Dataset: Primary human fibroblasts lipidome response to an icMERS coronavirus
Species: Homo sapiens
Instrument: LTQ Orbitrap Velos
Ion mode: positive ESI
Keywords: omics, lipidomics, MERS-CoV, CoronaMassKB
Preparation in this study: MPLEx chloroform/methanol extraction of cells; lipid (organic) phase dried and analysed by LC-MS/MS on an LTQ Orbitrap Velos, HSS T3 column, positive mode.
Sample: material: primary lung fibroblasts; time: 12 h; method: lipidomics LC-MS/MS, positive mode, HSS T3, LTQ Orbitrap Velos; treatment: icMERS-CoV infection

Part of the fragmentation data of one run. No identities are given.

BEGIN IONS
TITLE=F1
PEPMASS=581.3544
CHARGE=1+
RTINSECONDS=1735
563.4955 100
521.2847 56
562.8627 42
523.4570 42
336.2680 28
538.4557 26
564.7042 25
502.0109 25
201.0854 23
545.6437 23
391.3165 18
539.5104 18
496.8506 17
493.3560 16
537.4001 16
352.1703 15
509.4263 15
279.2505 14
251.1690 14
525.5463 14
327.2170 12
524.8191 12
423.3570 11
413.4839 11
252.1159 10
456.1912 10
507.5101 10
440.5122 10
END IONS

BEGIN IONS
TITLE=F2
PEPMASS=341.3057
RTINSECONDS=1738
323.3085 100
285.2582 26
267.2738 24
97.0072 14
123.0885 8
111.1305 7
298.9344 6
125.0476 5
95.0979 4
207.1876 4
211.1360 4
281.1681 3
303.7404 3
END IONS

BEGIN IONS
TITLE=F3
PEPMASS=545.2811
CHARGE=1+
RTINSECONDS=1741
527.4960 100
528.2943 92
344.9936 43
510.4375 41
328.2732 36
472.4399 35
498.3696 28
485.4965 27
458.4743 26
371.1116 20
307.3189 20
489.3309 19
445.3287 18
515.7966 17
487.4637 17
430.2828 16
484.6914 16
441.2353 15
471.4045 15
526.2093 14
361.3752 13
407.1207 13
454.4142 13
519.2812 13
418.2093 13
412.1898 12
502.6920 12
463.7774 12
END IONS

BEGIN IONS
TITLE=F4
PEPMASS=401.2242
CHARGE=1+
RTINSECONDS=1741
401.2233 100
311.2940 58
345.1610 25
312.2977 15
END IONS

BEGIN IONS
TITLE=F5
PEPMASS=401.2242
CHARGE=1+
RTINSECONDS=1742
311.2993 100
312.3001 26
383.4270 26
345.2301 23
193.0977 7
327.3071 3
END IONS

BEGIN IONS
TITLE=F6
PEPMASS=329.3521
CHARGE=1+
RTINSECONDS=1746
251.0141 100
252.9742 87
311.3429 65
273.1509 58
209.1203 43
269.2014 32
219.1532 19
294.2083 14
135.0402 14
189.2340 13
243.1612 13
255.2014 13
270.2619 13
174.8157 12
215.2601 11
98.9139 10
129.1347 9
210.0807 8
284.2929 8
271.2014 8
217.2261 7
268.3100 7
205.2426 6
207.1829 6
177.0766 5
287.3455 5
165.0177 4
115.1168 4
END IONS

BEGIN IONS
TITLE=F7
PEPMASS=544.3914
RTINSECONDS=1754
527.3558 100
526.5430 72
509.3878 32
485.4978 26
457.2441 24
497.3450 22
460.9800 21
525.4456 18
487.4128 18
228.0147 16
284.0604 15
459.1847 14
458.4561 13
422.4598 12
465.5078 12
481.5152 12
484.3156 11
486.7046 11
289.2078 10
470.4344 10
499.5789 9
488.4518 9
404.4233 9
184.0774 9
275.0045 9
412.1443 8
177.1116 8
498.3937 7
END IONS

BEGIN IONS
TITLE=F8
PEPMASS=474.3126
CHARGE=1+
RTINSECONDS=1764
418.2617 100
457.3753 68
362.2422 12
END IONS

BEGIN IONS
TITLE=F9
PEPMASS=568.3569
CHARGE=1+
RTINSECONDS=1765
524.4233 100
551.6715 21
552.5903 20
509.4108 18
523.4511 11
508.3215 6
513.5395 6
453.3965 5
493.3366 4
510.2900 4
401.1081 3
191.2330 3
287.2758 3
END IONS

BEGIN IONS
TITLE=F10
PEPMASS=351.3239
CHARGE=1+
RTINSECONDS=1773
333.4122 100
165.1108 13
292.3541 13
203.1209 12
125.0269 12
193.1537 12
267.2320 11
179.1131 11
123.0802 9
249.1232 9
197.1693 8
151.1354 8
293.2886 8
317.1385 7
279.1514 7
334.3651 7
234.1269 7
161.1043 6
137.1181 6
109.0580 6
323.2755 6
245.1739 6
84.9581 5
155.0938 5
277.2600 5
139.0938 5
208.1297 4
163.0200 4
END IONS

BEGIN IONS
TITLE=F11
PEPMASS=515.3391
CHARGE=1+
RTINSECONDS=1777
497.3893 100
498.3797 98
457.3808 78
459.5020 64
399.4090 42
329.2773 41
413.2945 30
323.2864 28
356.0873 23
283.2804 20
455.3918 20
427.4898 20
181.2218 19
377.2636 18
480.5004 17
456.4250 15
233.2036 14
443.1219 9
321.1863 9
347.3695 8
438.9406 8
430.4559 8
389.3443 7
469.4207 7
142.9208 6
451.4638 6
121.8332 6
326.3014 6
END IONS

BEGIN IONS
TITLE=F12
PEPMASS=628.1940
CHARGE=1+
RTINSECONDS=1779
611.5602 100
383.3620 56
610.7017 46
341.3498 35
439.5079 29
567.6380 23
223.0694 22
609.5497 20
593.5011 17
426.7959 16
184.1779 15
556.4903 12
569.6025 12
565.5603 12
543.5460 11
304.8322 11
368.2497 11
425.4432 11
409.3342 10
264.3153 9
161.0290 9
269.3313 9
221.1569 8
370.8421 8
559.5020 8
429.3967 8
540.3737 8
607.6729 7
END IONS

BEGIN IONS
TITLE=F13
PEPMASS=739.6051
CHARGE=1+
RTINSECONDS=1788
399.3454 100
665.7020 77
721.8521 77
722.5689 25
381.3909 22
674.1321 18
641.7457 18
648.1825 17
556.4564 17
529.3550 17
681.8536 15
679.8861 15
454.4741 14
697.2942 14
707.4824 12
703.9702 12
616.6284 11
517.4648 11
567.4283 11
439.4573 10
563.9345 10
552.6913 9
526.5546 9
482.4532 8
608.7639 8
680.6815 6
709.2847 5
221.1742 5
END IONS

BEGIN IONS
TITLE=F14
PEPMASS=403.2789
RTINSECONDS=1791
329.2420 100
137.0183 24
403.2793 10
END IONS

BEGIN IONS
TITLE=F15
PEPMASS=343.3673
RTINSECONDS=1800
287.3355 100
269.2903 66
311.3089 54
240.2763 35
286.3292 32
96.0335 31
83.0806 19
272.8984 18
109.1472 17
95.0695 17
97.0494 17
138.1139 16
221.1744 16
110.9921 15
112.0380 15
237.1744 14
110.1083 14
315.2261 12
123.1461 11
161.1338 10
98.0940 10
243.1638 10
175.1605 8
227.2365 7
268.2992 7
85.1149 7
265.1896 6
166.2085 6
END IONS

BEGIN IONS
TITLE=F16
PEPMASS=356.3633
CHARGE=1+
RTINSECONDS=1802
339.3168 100
300.2634 93
311.3145 83
295.3613 75
314.3645 66
296.3448 43
253.2600 36
290.1617 33
111.0971 30
234.0337 30
303.2946 28
293.1611 27
240.2771 25
98.0007 24
177.0449 21
119.1048 17
94.9985 16
189.1545 15
178.0688 15
112.1312 15
109.0323 14
268.1364 13
143.1616 10
322.3156 8
136.8610 8
END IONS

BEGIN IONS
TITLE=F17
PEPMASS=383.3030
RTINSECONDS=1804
365.3972 100
323.2859 23
341.4189 17
327.3039 13
211.2698 13
228.1509 11
366.2092 8
235.1740 7
127.0582 7
285.3440 7
151.1711 7
178.0991 6
257.2769 6
175.0944 6
271.2521 5
97.1296 5
325.3893 5
267.2839 5
313.3602 4
253.1665 4
247.2699 4
169.0851 4
123.0618 4
272.0976 4
284.2464 3
177.1747 3
81.1173 3
296.2703 3
END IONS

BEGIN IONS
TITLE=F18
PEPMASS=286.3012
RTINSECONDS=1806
202.1588 100
216.1912 77
244.0710 73
215.1613 60
90.0759 59
230.2419 56
243.2698 55
103.0513 55
226.2190 54
269.2023 52
154.1857 52
153.1946 51
143.0339 48
250.1797 46
104.1405 42
182.1754 42
195.1868 41
212.1797 40
206.1576 38
89.0874 36
158.0871 34
117.0916 34
168.2055 33
145.0911 33
83.0423 31
167.1437 28
192.2369 28
164.1682 26
END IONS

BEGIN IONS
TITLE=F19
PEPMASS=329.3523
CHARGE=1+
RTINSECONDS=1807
98.9838 100
176.9876 11
174.9914 8
126.1370 7
132.1193 7
204.7692 7
98.9143 7
92.0824 6
259.1627 6
255.1200 6
270.7061 6
END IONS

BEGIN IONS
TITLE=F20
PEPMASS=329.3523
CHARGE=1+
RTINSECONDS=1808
253.0032 100
284.2673 76
251.0572 44
311.3454 25
312.3446 15
209.1169 14
269.1447 12
187.1179 10
259.1925 8
197.0602 7
174.9865 7
254.1477 7
273.2371 6
283.1863 6
255.2626 5
285.1943 5
193.0004 5
237.0811 5
286.1332 5
267.0214 5
287.3326 5
189.1492 5
97.0036 4
95.0424 4
206.0737 4
271.1555 3
121.0006 3
131.9879 3
END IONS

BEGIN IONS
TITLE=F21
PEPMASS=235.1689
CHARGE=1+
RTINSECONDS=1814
217.0479 100
118.0685 78
165.1518 23
69.0965 13
151.0716 12
161.1431 11
175.0567 10
109.9328 7
194.0435 7
139.0125 7
131.1219 6
136.8693 6
124.9341 6
85.0340 5
189.0839 5
179.1487 4
END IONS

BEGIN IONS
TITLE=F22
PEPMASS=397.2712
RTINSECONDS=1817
323.2855 100
379.3965 78
341.2696 34
369.2978 31
123.0124 25
339.3469 21
141.1576 19
355.3529 16
109.1297 16
285.0469 16
194.1827 14
259.2261 13
337.0277 11
125.1160 11
271.2645 11
368.3974 11
351.2522 10
380.3418 10
152.1230 10
309.9137 9
323.9676 8
354.3935 8
247.2767 8
143.0007 7
242.2073 7
338.2975 7
283.2957 7
178.9562 7
END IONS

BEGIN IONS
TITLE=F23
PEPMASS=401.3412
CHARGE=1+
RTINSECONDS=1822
383.3995 100
365.3873 40
384.3048 17
271.3290 9
257.2137 8
275.3215 7
175.0969 5
207.2382 5
341.3985 4
205.1707 4
301.3386 4
END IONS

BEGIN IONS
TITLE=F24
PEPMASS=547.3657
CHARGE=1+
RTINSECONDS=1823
529.5134 100
530.4964 48
400.3801 26
428.4268 22
445.7463 22
511.5229 19
489.1429 18
321.2948 13
517.5545 11
319.1475 10
427.4568 10
352.2805 7
225.2159 7
487.5118 7
208.1494 7
510.5398 7
524.8998 7
415.4514 7
463.5253 7
462.2347 6
490.9289 6
223.2531 6
404.3629 6
512.6057 6
369.4302 6
485.6875 6
311.3263 5
502.5566 5
END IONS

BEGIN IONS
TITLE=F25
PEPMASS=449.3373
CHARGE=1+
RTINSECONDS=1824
431.4173 100
393.2224 25
389.3276 14
413.4941 6
432.3100 6
404.4206 5
163.0632 5
197.1640 4
244.1692 4
293.2859 4
191.0851 4
421.4499 4
407.3709 4
281.2578 4
433.1080 4
360.4361 4
361.3954 4
366.3474 3
193.1726 3
END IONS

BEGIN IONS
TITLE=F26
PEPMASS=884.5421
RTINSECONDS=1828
797.7759 100
849.3336 92
866.9170 53
867.7515 46
866.1408 27
667.4992 24
799.0436 20
493.5416 19
456.6899 18
483.2995 17
184.0446 16
658.0075 16
699.8889 16
599.6456 11
734.4193 10
767.3709 10
662.6915 9
830.6890 9
858.7467 8
825.4875 8
295.3621 3
END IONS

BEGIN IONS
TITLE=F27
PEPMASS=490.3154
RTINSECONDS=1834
378.1903 100
434.2529 52
377.1872 37
490.3146 10
322.1270 8
433.2508 8
321.1263 6
END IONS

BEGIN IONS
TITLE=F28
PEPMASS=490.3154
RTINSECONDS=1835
434.2720 100
473.3772 25
433.3410 17
378.2119 9
377.2292 4
472.4438 4
END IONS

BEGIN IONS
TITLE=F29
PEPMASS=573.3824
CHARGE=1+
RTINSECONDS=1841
555.3095 100
515.4488 75
556.2786 39
425.4982 28
351.8034 22
255.1234 21
537.6608 20
475.2770 19
513.4708 18
546.3929 17
435.7073 16
510.4342 16
426.4432 14
229.1833 13
468.5244 13
497.4385 12
485.5055 11
493.0900 11
545.5062 11
538.6575 11
461.5389 11
509.7592 11
289.1173 11
527.6776 10
311.3234 10
531.2054 9
133.1196 9
244.2694 9
END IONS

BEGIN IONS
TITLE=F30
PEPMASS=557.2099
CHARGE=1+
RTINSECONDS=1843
540.2673 100
539.5585 38
183.1363 20
340.0165 20
538.6768 9
283.1833 3
END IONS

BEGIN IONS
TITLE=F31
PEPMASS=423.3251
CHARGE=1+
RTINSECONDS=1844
405.3902 100
382.2511 23
406.3706 13
367.3140 10
387.4419 10
378.3730 9
366.3443 8
375.4159 7
377.1684 7
319.3680 6
360.4023 6
391.4326 5
365.2876 5
364.3569 5
323.2872 5
123.0453 4
279.2342 4
361.4203 3
125.1317 3
395.4482 3
END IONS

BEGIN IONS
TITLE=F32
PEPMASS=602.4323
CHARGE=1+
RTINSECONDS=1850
584.5851 100
555.4063 76
515.4406 73
585.5520 57
321.2093 41
521.5594 40
583.6219 31
317.9612 26
496.4443 24
539.3544 22
345.2126 22
479.6779 22
508.4841 21
489.3574 21
596.3934 19
525.3105 19
309.3647 19
421.4346 18
542.3970 18
545.9902 18
501.4274 17
593.9468 16
408.3413 15
416.4192 14
488.6970 14
283.2832 13
313.1944 13
557.4797 12
END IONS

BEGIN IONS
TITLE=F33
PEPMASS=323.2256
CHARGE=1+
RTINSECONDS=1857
263.2333 100
95.0286 81
123.1120 80
125.1397 79
111.1406 61
221.2486 53
137.1103 50
265.0694 49
306.1846 46
211.2452 37
97.1347 29
151.0894 28
99.1255 26
207.2224 25
266.3223 20
164.1590 19
119.0610 19
249.2827 17
239.1757 17
177.1676 17
149.1105 17
153.1603 16
155.0890 16
141.0615 16
225.1156 15
133.0807 14
217.2719 14
215.1038 13
END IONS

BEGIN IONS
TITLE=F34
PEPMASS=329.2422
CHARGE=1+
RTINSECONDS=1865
253.0303 100
250.9816 69
311.3448 41
255.2117 27
301.3719 24
175.0430 18
177.0561 14
312.0945 14
299.3083 12
273.0608 12
163.1387 11
310.7218 10
219.1777 9
197.0951 8
169.1017 8
212.1843 8
253.9833 8
187.0520 7
97.1081 7
285.2702 7
217.0164 6
283.3521 6
185.1838 4
181.1495 4
104.0141 4
191.1896 4
99.0470 4
205.1887 4
END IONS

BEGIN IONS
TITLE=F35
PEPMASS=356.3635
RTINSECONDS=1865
338.3415 100
90.0548 50
324.3281 48
295.2988 41
335.3655 28
192.9066 26
101.9269 24
138.8495 24
185.1139 24
END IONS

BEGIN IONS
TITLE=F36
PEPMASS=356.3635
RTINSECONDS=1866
338.3873 100
296.3708 11
339.2593 11
328.3798 11
90.0215 10
223.2744 7
299.3603 6
284.2899 6
300.3637 6
324.2939 6
264.2755 6
282.2061 4
295.2693 4
326.3773 4
209.9558 4
311.2878 4
310.2105 4
95.0995 4
225.0370 3
180.1870 3
END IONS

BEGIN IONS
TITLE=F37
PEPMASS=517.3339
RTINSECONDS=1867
405.2093 100
461.2719 98
404.2060 53
517.3345 28
460.2687 24
403.2020 9
348.1434 7
349.1449 6
END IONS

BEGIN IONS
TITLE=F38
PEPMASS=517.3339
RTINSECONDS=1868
461.3214 100
460.4048 27
405.2668 11
499.2364 5
404.2997 4
END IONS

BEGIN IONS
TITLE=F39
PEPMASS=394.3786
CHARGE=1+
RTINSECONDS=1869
376.4494 100
377.3440 99
349.3520 39
359.3790 25
353.3743 18
209.1648 16
282.3221 15
181.0689 13
352.3765 13
378.2893 12
362.3875 9
385.1936 9
221.1358 8
240.2387 8
192.1766 7
180.1898 7
256.2074 7
269.9927 7
309.1053 7
224.2024 6
331.3497 5
335.3863 5
281.1988 5
295.3427 5
140.9861 5
268.2158 5
164.1965 4
166.0873 4
END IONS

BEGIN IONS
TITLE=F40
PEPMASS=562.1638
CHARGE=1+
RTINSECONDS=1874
516.4305 100
517.4318 100
361.3409 38
544.6289 38
543.7557 26
515.6965 21
501.5541 19
362.4376 12
519.4492 11
421.3858 10
547.1371 10
554.0116 9
504.5164 8
502.3170 7
265.2311 7
443.5003 6
331.3021 6
293.1973 6
527.4405 6
505.6729 6
255.9362 6
438.4291 6
489.4060 5
480.3535 5
418.2717 5
461.4797 5
444.3730 5
345.3956 4
END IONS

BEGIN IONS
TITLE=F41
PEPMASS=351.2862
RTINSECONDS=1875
333.2999 100
137.0532 21
315.3344 18
319.3595 15
97.1318 12
334.1436 12
245.1669 12
290.8011 11
123.0292 11
111.0583 10
151.0336 10
109.0604 7
239.1690 7
295.3354 7
349.1662 7
292.2504 6
95.0415 6
227.2764 5
193.0984 5
209.2055 5
266.0941 5
278.0344 5
153.1779 4
211.1831 4
277.2453 4
221.2391 3
125.1244 3
184.0074 3
END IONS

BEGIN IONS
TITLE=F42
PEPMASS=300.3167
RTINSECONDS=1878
283.2800 100
265.2503 26
240.9342 15
212.2339 13
203.0480 12
170.9855 12
258.3243 11
209.1332 10
237.2549 9
242.0740 8
277.1541 8
255.2258 7
272.2559 5
168.0918 5
85.9938 4
180.1893 4
112.0276 4
END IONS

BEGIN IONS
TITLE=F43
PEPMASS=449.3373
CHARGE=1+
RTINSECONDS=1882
431.4810 100
391.4826 47
389.3959 22
375.3690 14
393.2920 13
408.3127 12
404.3159 10
403.4791 9
432.4433 8
433.1982 8
321.3264 7
336.4144 7
353.3898 7
392.4269 6
331.3151 6
430.0078 6
237.2245 5
333.2282 5
205.0567 5
109.0588 5
179.1780 5
413.2930 4
316.3341 4
376.4438 4
269.2015 4
123.0736 4
359.2346 3
351.2798 3
END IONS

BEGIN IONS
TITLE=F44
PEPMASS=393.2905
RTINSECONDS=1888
281.1548 100
148.9277 71
149.9374 67
280.1739 61
150.9535 41
113.1361 24
375.3493 21
114.0907 17
168.0595 15
168.9769 15
376.3101 15
279.0892 14
335.3489 13
166.9821 13
263.1407 11
262.1471 8
115.1206 4
291.2535 3
END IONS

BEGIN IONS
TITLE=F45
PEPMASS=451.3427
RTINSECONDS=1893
433.4328 100
392.3991 29
410.1960 21
391.3932 20
415.4724 11
419.3832 10
408.4670 9
406.3721 9
395.3778 7
177.1781 6
389.3966 5
275.3044 5
358.8852 4
370.2674 4
237.1820 4
165.1832 4
167.0942 4
325.3761 4
255.1813 3
353.3832 3
140.1628 3
249.2130 3
303.3442 3
END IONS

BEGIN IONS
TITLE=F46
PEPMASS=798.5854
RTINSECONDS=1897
739.6188 100
780.7115 52
516.2910 51
514.4854 37
184.1057 36
657.7533 36
740.6643 33
713.6490 32
613.7642 32
458.5018 29
744.6038 29
543.3958 27
781.7960 25
675.6740 24
497.3909 24
515.5759 21
529.3774 18
650.8342 18
756.5974 17
764.5552 17
655.6766 16
656.5436 15
517.7759 15
408.4665 15
615.9442 14
722.8511 14
762.5886 14
690.9354 14
END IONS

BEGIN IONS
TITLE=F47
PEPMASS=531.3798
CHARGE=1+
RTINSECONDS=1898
419.1978 100
363.1656 29
475.2608 29
292.2019 17
512.4207 7
307.1099 7
213.0320 5
293.2065 5
513.4241 3
END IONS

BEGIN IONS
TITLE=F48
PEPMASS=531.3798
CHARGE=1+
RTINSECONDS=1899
475.3018 100
419.3060 18
513.5955 5
END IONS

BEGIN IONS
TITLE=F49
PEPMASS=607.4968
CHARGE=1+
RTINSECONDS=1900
323.2353 100
341.1494 13
413.2878 12
END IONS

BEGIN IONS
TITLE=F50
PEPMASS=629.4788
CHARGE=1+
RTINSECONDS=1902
611.6146 100
612.5894 50
454.3490 46
530.5452 37
571.3580 32
345.2171 19
583.4566 16
491.3963 16
584.4927 14
413.3532 13
528.2157 12
482.4907 12
442.3660 11
557.4658 11
586.2897 11
547.2765 10
369.7855 10
594.6027 10
435.6687 10
465.5202 10
537.8353 10
524.3993 9
249.2824 9
468.5240 8
270.1996 8
298.3155 7
162.0582 7
610.6737 7
END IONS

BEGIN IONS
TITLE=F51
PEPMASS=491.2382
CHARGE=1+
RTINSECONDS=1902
224.9787 100
491.2393 60
489.2234 33
223.9776 13
487.2072 10
208.9843 3
206.9800 3
184.9867 3
END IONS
